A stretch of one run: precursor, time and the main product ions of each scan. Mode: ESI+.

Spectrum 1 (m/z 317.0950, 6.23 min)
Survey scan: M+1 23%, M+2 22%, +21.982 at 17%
VERY STRONG, above 70% of base peak: m/z 189.059 235.065
STRONG, 30-70%: m/z 299.085
MEDIUM, 10-30%: m/z 84.084 114.059 124.027 129.111 130.092 147.082 163.076 170.037 181.091 196.050 207.065 226.064 253.079 254.063 281.078

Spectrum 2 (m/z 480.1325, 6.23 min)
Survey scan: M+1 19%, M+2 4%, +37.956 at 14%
VERY STRONG, above 70% of base peak: m/z 333.075
STRONG, 30-70%: m/z 315.057
MEDIUM, 10-30%: m/z 186.012

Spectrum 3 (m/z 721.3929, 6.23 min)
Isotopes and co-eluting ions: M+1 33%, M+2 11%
VERY STRONG, above 70% of base peak: m/z 721.399
WEAK, below 10%: m/z 112.087 315.072 333.075 398.236 659.382

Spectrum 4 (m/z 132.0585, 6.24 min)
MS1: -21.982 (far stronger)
VERY STRONG, above 70% of base peak: m/z 44.051
STRONG, 30-70%: m/z 68.051 86.063
MEDIUM, 10-30%: m/z 41.038 43.031 56.050 58.066 62.932 84.050
WEAK, below 10%: m/z 69.071 85.053

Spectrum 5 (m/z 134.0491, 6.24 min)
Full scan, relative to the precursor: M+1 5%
VERY STRONG, above 70% of base peak: m/z 64.928 68.051 86.065
STRONG, 30-70%: m/z 40.068 41.039 43.021 45.054 47.027 55.924 56.973 58.997 61.086 62.093 63.087 65.916 66.070 74.022 88.038

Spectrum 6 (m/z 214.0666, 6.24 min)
VERY STRONG, above 70% of base peak: m/z 70.066 71.071
STRONG, 30-70%: m/z 56.034 84.029 85.064 95.061 96.079 110.077 119.024 141.075 151.138 175.815 190.975 200.986
MEDIUM, 10-30%: m/z 92.111 140.084 145.191 152.809

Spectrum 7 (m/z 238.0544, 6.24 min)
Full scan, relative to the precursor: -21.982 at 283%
VERY STRONG, above 70% of base peak: m/z 195.008
STRONG, 30-70%: m/z 109.875 115.038 125.076
MEDIUM, 10-30%: m/z 57.074 59.053 66.888 70.064 87.051 104.887 109.045 126.067 136.819 157.975 166.096 176.121 180.186 202.090

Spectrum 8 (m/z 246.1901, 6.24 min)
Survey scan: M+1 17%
VERY STRONG, above 70% of base peak: m/z 84.081
WEAK, below 10%: m/z 56.052 140.004

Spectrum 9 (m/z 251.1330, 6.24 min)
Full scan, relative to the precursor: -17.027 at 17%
VERY STRONG, above 70% of base peak: m/z 130.054
STRONG, 30-70%: m/z 84.045
MEDIUM, 10-30%: m/z 56.053 59.051 69.037 85.029 86.067 86.991 88.022 98.063 102.059 104.074 114.059 122.087 124.082 128.077 170.082 223.988

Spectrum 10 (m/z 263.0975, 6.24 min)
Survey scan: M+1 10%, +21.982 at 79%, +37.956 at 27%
VERY STRONG, above 70% of base peak: m/z 60.045
STRONG, 30-70%: m/z 102.058
MEDIUM, 10-30%: m/z 74.026 84.047 88.039 116.037 134.047
WEAK, below 10%: m/z 43.019 130.058 157.065

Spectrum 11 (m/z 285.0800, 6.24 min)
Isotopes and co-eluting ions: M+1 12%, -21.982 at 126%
VERY STRONG, above 70% of base peak: m/z 60.047 156.031 168.005
STRONG, 30-70%: m/z 70.070 140.004 170.049 188.121
MEDIUM, 10-30%: m/z 54.891 64.014 71.068 83.061 86.021 88.044 98.986 101.026 102.058 104.113 110.078

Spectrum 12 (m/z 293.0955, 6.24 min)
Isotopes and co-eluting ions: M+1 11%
VERY STRONG, above 70% of base peak: m/z 58.066 130.054
STRONG, 30-70%: m/z 293.097
MEDIUM, 10-30%: m/z 84.046 110.072 147.080
WEAK, below 10%: m/z 46.042 70.065 85.037 101.075 124.033 135.001 137.010 142.063 156.082 161.092 170.090 215.107

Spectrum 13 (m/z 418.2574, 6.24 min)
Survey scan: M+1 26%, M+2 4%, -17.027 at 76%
VERY STRONG, above 70% of base peak: m/z 418.261
STRONG, 30-70%: m/z 227.120
MEDIUM, 10-30%: m/z 244.147
WEAK, below 10%: m/z 60.046 70.065 72.084 105.069 112.092 113.071 115.090 129.102 175.115 176.125 185.105 197.114 298.203 314.194 326.194

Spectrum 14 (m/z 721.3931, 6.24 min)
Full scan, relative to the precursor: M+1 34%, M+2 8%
VERY STRONG, above 70% of base peak: m/z 721.394
WEAK, below 10%: m/z 227.118 418.258 719.158

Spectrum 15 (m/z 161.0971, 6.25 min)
VERY STRONG, above 70% of base peak: m/z 60.084 70.068 83.049
STRONG, 30-70%: m/z 40.038 41.935 45.035 52.968 53.898 55.055 56.056 71.010 72.051 84.087 99.070 102.064 116.050 120.068 146.939

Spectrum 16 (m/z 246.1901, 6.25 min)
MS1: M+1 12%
VERY STRONG, above 70% of base peak: m/z 84.084
WEAK, below 10%: m/z 129.105

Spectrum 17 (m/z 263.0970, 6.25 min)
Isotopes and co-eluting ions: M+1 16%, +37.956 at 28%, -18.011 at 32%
VERY STRONG, above 70% of base peak: m/z 60.046
STRONG, 30-70%: m/z 88.041 102.057
MEDIUM, 10-30%: m/z 70.032 74.026 84.084 85.031 116.038 134.049
WEAK, below 10%: m/z 56.049 81.036 86.033 87.058 97.041 112.046 139.051 157.068 199.092

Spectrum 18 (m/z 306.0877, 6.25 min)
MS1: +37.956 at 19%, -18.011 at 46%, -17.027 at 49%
VERY STRONG, above 70% of base peak: m/z 130.055 177.036
STRONG, 30-70%: m/z 131.049 168.003
MEDIUM, 10-30%: m/z 84.046 85.045 113.038 149.045 185.048 186.014 204.024 225.040 243.054 275.097
WEAK, below 10%: m/z 68.071 74.024 76.043 78.912

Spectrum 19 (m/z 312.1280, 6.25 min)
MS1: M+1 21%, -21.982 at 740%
VERY STRONG, above 70% of base peak: m/z 267.107
STRONG, 30-70%: m/z 183.080 312.125
MEDIUM, 10-30%: m/z 70.064 73.010 77.087 86.101 110.072 126.043 130.057 133.053 144.072 152.035 162.085 219.085 249.088 294.121 295.100

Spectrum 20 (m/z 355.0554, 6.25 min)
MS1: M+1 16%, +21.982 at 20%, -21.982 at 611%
VERY STRONG, above 70% of base peak: m/z 207.998
WEAK, below 10%: m/z 70.071 85.040 86.095 184.082 226.016 292.018 338.023

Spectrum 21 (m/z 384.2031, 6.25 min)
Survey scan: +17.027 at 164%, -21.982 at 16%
VERY STRONG, above 70% of base peak: m/z 70.066
STRONG, 30-70%: m/z 116.075 127.090 155.093 212.114
MEDIUM, 10-30%: m/z 87.058 88.031 93.090 110.072 148.074 156.083 234.109 269.148 270.120 287.151 325.012 337.047 367.169

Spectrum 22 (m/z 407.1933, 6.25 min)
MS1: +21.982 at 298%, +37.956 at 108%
VERY STRONG, above 70% of base peak: m/z 126.057
MEDIUM, 10-30%: m/z 70.066 84.045 110.075 124.042 156.082 170.053 187.078 204.106
WEAK, below 10%: m/z 87.059 138.057 145.067 148.063 169.063 186.093 225.057 253.139 260.041

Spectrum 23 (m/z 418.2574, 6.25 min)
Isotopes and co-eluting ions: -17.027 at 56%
VERY STRONG, above 70% of base peak: m/z 418.258
STRONG, 30-70%: m/z 227.124
MEDIUM, 10-30%: m/z 244.151
WEAK, below 10%: m/z 60.044 70.068 72.083 113.072 115.088 175.114 187.080 202.120 204.092 211.168 298.198 314.194 315.221 326.201 343.218

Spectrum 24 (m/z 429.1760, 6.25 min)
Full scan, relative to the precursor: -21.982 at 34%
VERY STRONG, above 70% of base peak: m/z 429.179
MEDIUM, 10-30%: m/z 309.130 358.139
WEAK, below 10%: m/z 95.064 107.966 112.037 123.055 143.033 165.069 167.983 184.078 208.004 225.095 226.090 238.091 243.098 412.153 418.253

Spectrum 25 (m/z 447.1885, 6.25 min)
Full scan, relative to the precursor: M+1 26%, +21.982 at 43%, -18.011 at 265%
VERY STRONG, above 70% of base peak: m/z 126.060 429.179
STRONG, 30-70%: m/z 104.107 167.084 168.070 186.087 204.092 214.110 267.118 292.164 293.162 309.135 327.154
MEDIUM, 10-30%: m/z 85.103 96.047 101.075 107.060 113.074

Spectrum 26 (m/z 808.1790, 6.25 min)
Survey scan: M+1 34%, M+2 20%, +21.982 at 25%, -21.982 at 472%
VERY STRONG, above 70% of base peak: m/z 461.102 808.172
WEAK, below 10%: m/z 48.036 65.072 71.068 76.038 113.051 116.056 123.959 126.054 133.943 188.889 204.092 245.129 250.098 559.086 655.108 662.004

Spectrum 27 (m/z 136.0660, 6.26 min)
VERY STRONG, above 70% of base peak: m/z 119.038
STRONG, 30-70%: m/z 136.063
MEDIUM, 10-30%: m/z 65.013 77.040 92.030 109.056
WEAK, below 10%: m/z 40.018 40.959 43.016 43.962 44.919 47.001 51.950 53.055 67.034 91.060 94.041 117.912

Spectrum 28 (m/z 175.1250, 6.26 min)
VERY STRONG, above 70% of base peak: m/z 70.065
MEDIUM, 10-30%: m/z 60.058 83.062 84.046
WEAK, below 10%: m/z 56.052 68.051 116.072 147.025

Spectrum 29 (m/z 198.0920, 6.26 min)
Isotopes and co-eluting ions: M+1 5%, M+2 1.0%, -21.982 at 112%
VERY STRONG, above 70% of base peak: m/z 98.977
MEDIUM, 10-30%: m/z 54.990 138.063 153.062
WEAK, below 10%: m/z 44.049 67.991 69.037 71.956 75.976 79.058 81.091 84.080 95.064 96.998 134.067 152.113 156.089 184.085

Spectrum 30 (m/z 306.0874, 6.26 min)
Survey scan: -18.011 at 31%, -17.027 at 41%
VERY STRONG, above 70% of base peak: m/z 70.066 85.041 130.057
STRONG, 30-70%: m/z 76.042 92.022 112.045 113.033 131.046 168.001 177.034 186.026 243.050
MEDIUM, 10-30%: m/z 74.005 84.044 129.068 132.071 140.025 149.043

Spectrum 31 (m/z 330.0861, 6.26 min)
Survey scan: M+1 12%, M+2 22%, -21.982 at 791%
VERY STRONG, above 70% of base peak: m/z 201.036 285.064 313.054 330.089
STRONG, 30-70%: m/z 152.038 256.034 312.078
MEDIUM, 10-30%: m/z 98.021 237.036 255.043 267.059 273.068 278.086
WEAK, below 10%: m/z 151.056 184.015 191.051 203.054 205.065

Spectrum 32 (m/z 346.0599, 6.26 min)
VERY STRONG, above 70% of base peak: m/z 98.984 227.025
STRONG, 30-70%: m/z 70.067 84.047 176.995 181.055 184.009 197.063 199.977 217.007 273.056 279.071 285.062 312.078 313.071 330.071
MEDIUM, 10-30%: m/z 56.050 57.070

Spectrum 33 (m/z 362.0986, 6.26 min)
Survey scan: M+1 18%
VERY STRONG, above 70% of base peak: m/z 86.098
STRONG, 30-70%: m/z 344.086 362.097
MEDIUM, 10-30%: m/z 70.066 71.073 104.113 166.067 184.082 266.102 267.004 285.017
WEAK, below 10%: m/z 85.032 88.041 125.004 170.004 179.024 214.012 228.977

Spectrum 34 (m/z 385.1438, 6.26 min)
VERY STRONG, above 70% of base peak: m/z 134.031 136.066
MEDIUM, 10-30%: m/z 88.026
WEAK, below 10%: m/z 70.065 71.071 86.099 110.078 155.086 166.069 266.113 270.157 285.014 295.209

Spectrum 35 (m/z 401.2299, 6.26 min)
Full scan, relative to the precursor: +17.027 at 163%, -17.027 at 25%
VERY STRONG, above 70% of base peak: m/z 116.075 286.161 304.174
STRONG, 30-70%: m/z 70.068 130.055 255.153
MEDIUM, 10-30%: m/z 88.019 102.061 112.092 115.091 136.066 140.089 208.119 209.116 226.132 227.107 269.134 353.207

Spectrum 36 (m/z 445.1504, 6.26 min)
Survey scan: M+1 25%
VERY STRONG, above 70% of base peak: m/z 445.151
MEDIUM, 10-30%: m/z 70.064 155.082 276.119 325.103 341.019 401.216
WEAK, below 10%: m/z 52.005 84.085 111.129 116.060 131.007 136.058 139.841 140.087 147.065 158.898 172.075

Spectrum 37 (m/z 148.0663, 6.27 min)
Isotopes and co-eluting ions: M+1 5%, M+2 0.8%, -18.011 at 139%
VERY STRONG, above 70% of base peak: m/z 84.047
MEDIUM, 10-30%: m/z 56.052
WEAK, below 10%: m/z 41.041

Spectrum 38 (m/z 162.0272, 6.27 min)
VERY STRONG, above 70% of base peak: m/z 84.047
MEDIUM, 10-30%: m/z 56.051
WEAK, below 10%: m/z 43.018 60.081 85.031 102.092 103.044

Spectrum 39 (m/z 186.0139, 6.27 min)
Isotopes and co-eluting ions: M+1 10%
VERY STRONG, above 70% of base peak: m/z 56.965 96.013
STRONG, 30-70%: m/z 59.076 60.079 67.981 85.032 86.098 100.990 103.046 121.994 140.007
MEDIUM, 10-30%: m/z 43.017 58.067 70.065 71.079 84.058 93.986 102.098

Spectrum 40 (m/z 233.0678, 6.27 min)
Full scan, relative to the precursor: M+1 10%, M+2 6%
VERY STRONG, above 70% of base peak: m/z 84.044
STRONG, 30-70%: m/z 76.024 83.061 141.057
MEDIUM, 10-30%: m/z 41.038 52.906 56.057 58.998 68.054 85.035 86.063 86.987 88.019 92.949 99.056 142.060 170.035 187.053

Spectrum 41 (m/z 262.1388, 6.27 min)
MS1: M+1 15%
VERY STRONG, above 70% of base peak: m/z 85.031
WEAK, below 10%: m/z 60.083 101.029 103.040 144.106 262.137

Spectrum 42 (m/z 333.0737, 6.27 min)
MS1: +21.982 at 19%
VERY STRONG, above 70% of base peak: m/z 76.024
STRONG, 30-70%: m/z 84.047
MEDIUM, 10-30%: m/z 116.020 130.052 144.016 162.028
WEAK, below 10%: m/z 58.996 142.036 179.052 186.014

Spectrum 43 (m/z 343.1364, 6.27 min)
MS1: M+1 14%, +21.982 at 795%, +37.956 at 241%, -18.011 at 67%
VERY STRONG, above 70% of base peak: m/z 73.032 85.031 186.018
STRONG, 30-70%: m/z 91.043 97.033 123.096 145.057 173.102 246.120
MEDIUM, 10-30%: m/z 61.035 70.068 92.039 104.103 122.069 127.091 129.105 130.050 132.953

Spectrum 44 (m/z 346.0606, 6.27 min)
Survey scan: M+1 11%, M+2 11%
VERY STRONG, above 70% of base peak: m/z 98.985 216.999
STRONG, 30-70%: m/z 70.066 173.016 181.034 183.013 199.979 227.020 256.072 283.018
MEDIUM, 10-30%: m/z 61.028 84.045 109.994 127.025 137.043 139.041 155.987 167.996

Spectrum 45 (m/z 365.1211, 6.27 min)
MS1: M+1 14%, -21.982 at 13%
VERY STRONG, above 70% of base peak: m/z 365.120
WEAK, below 10%: m/z 58.997 76.022 84.049 116.026 130.054 133.047 142.035 144.015 162.026 170.046 173.013 179.060 185.046 199.078 203.060 305.101 347.109

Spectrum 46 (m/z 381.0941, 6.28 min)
VERY STRONG, above 70% of base peak: m/z 365.123
MEDIUM, 10-30%: m/z 148.046 196.009 264.084
WEAK, below 10%: m/z 46.994 55.056 65.038 70.061 76.031 84.046 87.067 107.073 110.072 128.931 130.036 131.057 140.997 142.018

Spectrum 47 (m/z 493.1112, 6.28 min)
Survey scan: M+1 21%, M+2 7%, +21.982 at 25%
VERY STRONG, above 70% of base peak: m/z 346.049

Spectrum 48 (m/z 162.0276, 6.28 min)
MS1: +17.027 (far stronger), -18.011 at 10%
VERY STRONG, above 70% of base peak: m/z 60.082 85.031 103.042
STRONG, 30-70%: m/z 43.018 102.095
MEDIUM, 10-30%: m/z 57.036 58.068 58.999
WEAK, below 10%: m/z 44.054 45.057 61.036 87.091 96.006 97.036 118.056

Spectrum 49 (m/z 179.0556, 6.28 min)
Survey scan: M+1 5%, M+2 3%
VERY STRONG, above 70% of base peak: m/z 76.022
STRONG, 30-70%: m/z 58.997
WEAK, below 10%: m/z 57.989 68.050 71.070 86.994 102.096 116.020 162.121

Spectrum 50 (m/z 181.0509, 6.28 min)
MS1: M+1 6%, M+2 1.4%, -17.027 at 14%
VERY STRONG, above 70% of base peak: m/z 98.978
MEDIUM, 10-30%: m/z 54.989

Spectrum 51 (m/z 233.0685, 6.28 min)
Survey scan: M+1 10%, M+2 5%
VERY STRONG, above 70% of base peak: m/z 84.046
STRONG, 30-70%: m/z 58.997 76.024 83.063
MEDIUM, 10-30%: m/z 56.051 86.062 86.992 96.044 98.009 98.977 130.052 141.053 142.052 170.088 187.060
WEAK, below 10%: m/z 41.039 102.060 104.074

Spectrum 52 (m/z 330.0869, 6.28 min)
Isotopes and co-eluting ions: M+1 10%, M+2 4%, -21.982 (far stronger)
VERY STRONG, above 70% of base peak: m/z 201.036 285.064 330.084
STRONG, 30-70%: m/z 312.073 313.057
MEDIUM, 10-30%: m/z 152.037 205.067 237.036 255.048 256.036 273.066 278.089
WEAK, below 10%: m/z 98.024 151.052 184.009 239.074 267.050 279.067

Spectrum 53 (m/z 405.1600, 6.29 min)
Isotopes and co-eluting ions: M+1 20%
VERY STRONG, above 70% of base peak: m/z 70.066
STRONG, 30-70%: m/z 179.056 201.036 233.070 285.064 308.101 313.059 330.091
MEDIUM, 10-30%: m/z 76.022 152.035 158.100 162.031 227.107 255.052 259.149 278.089 312.078 387.210

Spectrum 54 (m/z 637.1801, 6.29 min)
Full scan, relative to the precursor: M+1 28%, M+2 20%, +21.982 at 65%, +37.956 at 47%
VERY STRONG, above 70% of base peak: m/z 330.086
STRONG, 30-70%: m/z 308.103
WEAK, below 10%: m/z 179.054

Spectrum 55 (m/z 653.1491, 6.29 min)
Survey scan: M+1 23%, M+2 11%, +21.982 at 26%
VERY STRONG, above 70% of base peak: m/z 346.054 653.142
MEDIUM, 10-30%: m/z 330.081 524.092 635.130

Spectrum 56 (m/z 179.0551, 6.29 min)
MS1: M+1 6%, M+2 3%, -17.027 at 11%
VERY STRONG, above 70% of base peak: m/z 76.026
STRONG, 30-70%: m/z 58.996
MEDIUM, 10-30%: m/z 86.992 88.024 116.023
WEAK, below 10%: m/z 57.987

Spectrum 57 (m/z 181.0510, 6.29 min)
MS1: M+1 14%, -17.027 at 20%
VERY STRONG, above 70% of base peak: m/z 98.978
WEAK, below 10%: m/z 54.988 58.996 71.955 78.018

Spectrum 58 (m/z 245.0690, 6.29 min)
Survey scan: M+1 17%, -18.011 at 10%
VERY STRONG, above 70% of base peak: m/z 142.033
MEDIUM, 10-30%: m/z 70.065 80.056 84.049 98.982 114.040 116.075
WEAK, below 10%: m/z 68.048

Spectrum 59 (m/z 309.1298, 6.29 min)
VERY STRONG, above 70% of base peak: m/z 76.024
MEDIUM, 10-30%: m/z 77.025 84.047 85.050 116.020 162.028 163.031
WEAK, below 10%: m/z 58.997 117.023 130.054 131.057 142.036 143.040 144.015 145.018 179.054 180.058

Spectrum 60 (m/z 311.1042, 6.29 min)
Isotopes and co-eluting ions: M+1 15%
VERY STRONG, above 70% of base peak: m/z 76.024 78.018
STRONG, 30-70%: m/z 84.046 85.049
MEDIUM, 10-30%: m/z 77.025 79.020 116.020 118.013 130.055 131.057 147.014 162.026 163.031 164.020 165.027
WEAK, below 10%: m/z 58.998 60.992 117.024

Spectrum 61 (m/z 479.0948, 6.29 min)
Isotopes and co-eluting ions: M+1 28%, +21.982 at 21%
VERY STRONG, above 70% of base peak: m/z 346.052
WEAK, below 10%: m/z 217.003 328.039

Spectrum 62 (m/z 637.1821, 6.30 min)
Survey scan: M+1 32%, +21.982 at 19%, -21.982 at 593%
VERY STRONG, above 70% of base peak: m/z 308.103 330.084
MEDIUM, 10-30%: m/z 179.060
WEAK, below 10%: m/z 233.070 619.166

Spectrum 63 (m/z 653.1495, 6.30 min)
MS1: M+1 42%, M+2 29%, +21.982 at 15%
VERY STRONG, above 70% of base peak: m/z 346.054 653.153
MEDIUM, 10-30%: m/z 330.081 635.148
WEAK, below 10%: m/z 524.105

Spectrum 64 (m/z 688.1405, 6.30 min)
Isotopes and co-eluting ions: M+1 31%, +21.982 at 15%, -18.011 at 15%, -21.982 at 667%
VERY STRONG, above 70% of base peak: m/z 250.103 649.136 688.143
STRONG, 30-70%: m/z 514.067 671.122
MEDIUM, 10-30%: m/z 341.066 346.054 348.078 422.015 439.046 536.051 553.091
WEAK, below 10%: m/z 296.972 324.042 370.064 497.136 535.104 573.129

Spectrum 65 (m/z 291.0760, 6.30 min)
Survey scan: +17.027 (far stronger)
VERY STRONG, above 70% of base peak: m/z 116.020
STRONG, 30-70%: m/z 142.035
MEDIUM, 10-30%: m/z 59.070 86.991 130.057 144.018 216.054 245.076
WEAK, below 10%: m/z 58.068 84.047 85.032 88.027 129.070 141.053 145.983 162.033 188.053 199.068

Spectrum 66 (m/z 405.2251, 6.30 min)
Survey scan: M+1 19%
VERY STRONG, above 70% of base peak: m/z 405.224
STRONG, 30-70%: m/z 70.067 74.062 175.123
MEDIUM, 10-30%: m/z 112.089 158.095 179.059 213.094 227.107 233.069 259.151 308.108 352.175 387.207
WEAK, below 10%: m/z 115.089 116.076 144.080 245.134

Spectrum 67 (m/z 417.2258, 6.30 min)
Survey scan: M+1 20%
VERY STRONG, above 70% of base peak: m/z 417.227
STRONG, 30-70%: m/z 203.160
MEDIUM, 10-30%: m/z 46.067 70.067 158.098
WEAK, below 10%: m/z 88.043 115.089 116.075 215.080 230.124 231.110 255.124 259.149 273.128 330.145 347.169 399.214 405.229

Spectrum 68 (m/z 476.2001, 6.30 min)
VERY STRONG, above 70% of base peak: m/z 134.047 163.065
MEDIUM, 10-30%: m/z 88.040 116.035 145.055 417.224
WEAK, below 10%: m/z 61.029 74.028 85.031 91.043 97.032

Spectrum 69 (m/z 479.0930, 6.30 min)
VERY STRONG, above 70% of base peak: m/z 346.057
WEAK, below 10%: m/z 302.060 312.060

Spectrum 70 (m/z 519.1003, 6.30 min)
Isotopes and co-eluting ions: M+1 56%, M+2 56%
VERY STRONG, above 70% of base peak: m/z 156.080
MEDIUM, 10-30%: m/z 288.988 346.049 364.033
WEAK, below 10%: m/z 216.999 261.000 332.070 341.053 390.052

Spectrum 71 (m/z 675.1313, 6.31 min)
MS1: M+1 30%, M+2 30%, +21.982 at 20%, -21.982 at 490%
VERY STRONG, above 70% of base peak: m/z 368.034 675.140
MEDIUM, 10-30%: m/z 308.100 613.190
WEAK, below 10%: m/z 199.078 330.084 355.101 409.100 484.146 538.144 546.093 595.190 657.131

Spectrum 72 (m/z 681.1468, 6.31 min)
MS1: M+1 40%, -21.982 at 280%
VERY STRONG, above 70% of base peak: m/z 374.055
MEDIUM, 10-30%: m/z 681.149
WEAK, below 10%: m/z 368.034 675.129

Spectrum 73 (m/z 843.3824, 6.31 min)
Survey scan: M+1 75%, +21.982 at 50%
VERY STRONG, above 70% of base peak: m/z 308.103 374.055
STRONG, 30-70%: m/z 64.998 244.175 556.208 681.457 710.081 738.335 807.341 825.370
MEDIUM, 10-30%: m/z 171.053 179.046 181.058 190.905 197.764 219.076 221.885 230.280

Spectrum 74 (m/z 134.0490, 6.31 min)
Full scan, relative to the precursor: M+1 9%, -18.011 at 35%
VERY STRONG, above 70% of base peak: m/z 74.027
STRONG, 30-70%: m/z 43.020
MEDIUM, 10-30%: m/z 46.031 70.032
WEAK, below 10%: m/z 88.041

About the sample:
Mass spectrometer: ABI Sciex 6600 TripleTOF
Run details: run type: pooled QC; sample source: MCF-7 cell; material: Breast cancer cells; treatment: quality control
Project: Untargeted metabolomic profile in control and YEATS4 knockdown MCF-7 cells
